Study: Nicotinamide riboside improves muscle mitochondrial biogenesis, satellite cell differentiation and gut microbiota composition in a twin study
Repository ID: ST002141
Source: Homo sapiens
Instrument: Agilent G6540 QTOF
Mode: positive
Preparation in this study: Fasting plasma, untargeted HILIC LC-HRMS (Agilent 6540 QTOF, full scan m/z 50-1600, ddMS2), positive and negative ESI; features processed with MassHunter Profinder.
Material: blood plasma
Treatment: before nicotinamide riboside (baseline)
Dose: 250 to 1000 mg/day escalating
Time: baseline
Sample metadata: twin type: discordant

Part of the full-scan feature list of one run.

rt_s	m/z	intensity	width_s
115	229.198	8.4e2	24
115	565.566	7.9e2	14
115	541.454	5.5e2	4
115	257.224	5.0e2	12
115	454.398	4.9e2	5
115	304.214	4.5e2	4
115	300.201	4.4e2	7
116	221.170	1.3e3	4
116	476.275	1.1e3	4
116	142.096	6.0e2	6
116	162.126	5.8e2	18
116	391.287	5.5e2	5
116	354.337	5.0e2	6
116	143.154	5.0e2	4
117	663.454	2.3e3	105
117	276.196	1.1e3	35
117	301.120	8.6e2	10
117	536.335	6.9e2	5
117	299.141	5.0e2	9
117	192.105	2.1e3	3
117	126.109	5.4e2	6
118	112.039	1.6e3	4
118	288.123	1.3e3	2
118	175.080	9.5e2	2
118	530.324	7.4e2	5
118	156.113	6.3e2	9
118	197.128	4.8e2	4
118	313.155	1.0e3	4
118	336.315	9.8e2	21
118	129.102	9.6e2	7
118	551.209	6.4e2	5
118	290.287	4.9e2	2
119	1051.580	1.1e3	4
119	490.288	7.4e2	5
119	570.257	6.9e2	4
119	312.323	6.8e2	5
119	523.361	5.8e2	9
119	214.182	5.2e2	16
119	615.176	4.5e2	4
119	408.181	4.5e2	13
120	564.248	1.3e3	4
120	235.121	1.3e3	3
120	529.308	8.5e2	5
120	446.261	7.4e2	4
120	546.255	7.2e2	7
120	195.150	5.7e2	10
120	407.334	4.3e2	7
120	1027.579	1.4e3	4
120	550.289	1.2e3	6
120	199.131	8.6e2	20
120	513.418	8.5e2	38
120	1049.559	5.9e2	3
120	498.398	5.2e2	10
120	141.102	4.7e2	11
121	176.103	1.3e3	4
121	287.170	7.0e2	4
121	498.343	6.0e2	3
121	222.113	5.6e2	12
121	601.266	5.3e2	9
121	150.127	4.5e2	18
121	234.097	4.4e2	6
121	127.086	4.0e2	9
122	243.135	1.8e3	4
122	1003.578	1.7e3	3
122	540.249	1.0e3	4
122	174.125	9.0e2	6
122	1025.563	6.2e2	2
122	193.141	6.1e2	9
122	133.077	6.0e2	7
122	364.142	5.7e2	16
122	708.501	5.1e2	18
122	422.348	4.9e2	9
122	591.182	4.2e2	4
122	208.170	4.1e2	5
122	514.416	4.0e2	6
122	542.424	4.0e2	11
122	145.076	3.9e2	5
122	139.123	1.3e3	21
122	208.134	5.1e2	3
122	181.171	3.9e2	4
123	336.315	1.0e3	18
123	257.221	6.8e2	6
123	210.162	6.6e2	7
123	702.537	5.9e2	18
123	139.050	4.6e2	7
123	346.130	4.6e2	20
123	288.229	4.4e2	4
123	142.087	4.1e2	4
123	363.311	7.3e2	10
123	983.607	7.0e2	4
123	322.286	6.9e2	32
123	157.170	4.3e2	26
123	136.051	4.3e2	2
123	672.288	4.0e2	6
123	309.297	4.0e2	11
124	177.139	1.4e3	4
124	333.300	8.4e2	64
124	242.223	6.6e2	4
124	213.147	5.7e2	5
124	354.339	5.3e2	13
125	537.535	1.3e3	42
125	961.626	6.6e2	3
125	378.326	6.4e2	13
125	180.102	6.3e2	7
125	981.589	5.9e2	6
125	251.153	5.7e2	5
125	536.336	5.0e2	5
125	358.207	1.3e3	4
125	518.266	8.1e2	6
125	959.607	7.2e2	3
125	248.094	7.1e2	6
125	147.076	5.7e2	6
125	410.347	4.2e2	10
125	344.226	3.9e2	6
126	551.210	2.3e3	3
126	130.050	2.3e3	4
126	148.042	8.0e2	5
126	247.109	5.6e2	4
126	364.305	4.8e2	13
126	310.165	1.9e3	4
126	378.177	8.5e2	6
126	226.180	8.3e2	16
126	296.161	5.2e2	3
127	126.066	8.2e2	6
127	234.221	7.9e2	12
127	382.379	6.7e2	34
127	283.202	6.2e2	4
127	538.536	5.6e2	15
127	498.354	5.5e2	5
127	659.511	5.0e2	12
127	347.314	4.6e2	19
128	111.092	7.0e2	9
128	615.487	6.9e2	12
128	378.323	6.9e2	7
128	656.313	5.4e2	5
128	155.118	4.6e2	20
128	957.587	7.9e2	5
128	484.409	4.9e2	14
128	665.460	4.8e2	21
128	119.089	4.8e2	20
129	337.273	7.1e2	3
129	525.377	5.1e2	13
129	365.342	4.6e2	7
129	516.249	1.4e3	4
129	977.559	1.2e3	4
129	122.054	8.9e2	9
129	330.097	4.1e2	10
130	125.107	2.1e3	27
130	314.181	1.9e3	4
130	522.257	1.3e3	4
130	149.108	9.1e2	4
130	199.132	7.7e2	12
130	166.071	6.8e2	4
130	142.095	5.4e2	8
130	203.063	5.2e2	26
130	184.133	5.0e2	6
130	150.111	4.3e2	4
130	290.284	3.9e2	9
131	515.319	1.9e3	4
131	697.339	1.6e3	4
131	312.156	9.6e2	9
131	282.281	7.3e2	16
131	272.232	6.5e2	16
131	257.224	6.3e2	12
131	567.182	5.5e2	4
131	408.180	5.1e2	4
131	297.156	4.4e2	4
131	931.577	1.0e3	4
131	466.331	6.7e2	2
131	953.562	6.3e2	3
131	679.512	6.1e2	31
131	300.200	5.5e2	10
131	782.569	4.9e2	18
131	572.460	4.2e2	5
132	199.127	7.4e2	5
132	482.328	5.9e2	6
132	702.534	5.5e2	20
132	601.473	5.0e2	16
132	195.185	4.7e2	6
132	251.153	4.7e2	5
133	245.186	1.0e3	5
133	492.248	6.4e2	2
133	231.170	4.6e2	6
133	436.281	4.4e2	2
133	309.296	4.3e2	4
133	251.184	4.2e2	8
133	230.139	1.7e3	4
133	498.259	1.2e3	6
133	318.183	7.8e2	4
133	391.284	7.5e2	42
133	527.316	5.6e2	7
133	332.207	4.7e2	5
133	313.275	4.2e2	2
134	172.098	4.8e2	10
134	224.130	5.6e2	14
134	139.051	5.4e2	3
134	352.326	4.5e2	12
134	262.253	4.3e2	8
135	157.134	7.8e2	10
135	142.098	4.9e2	12
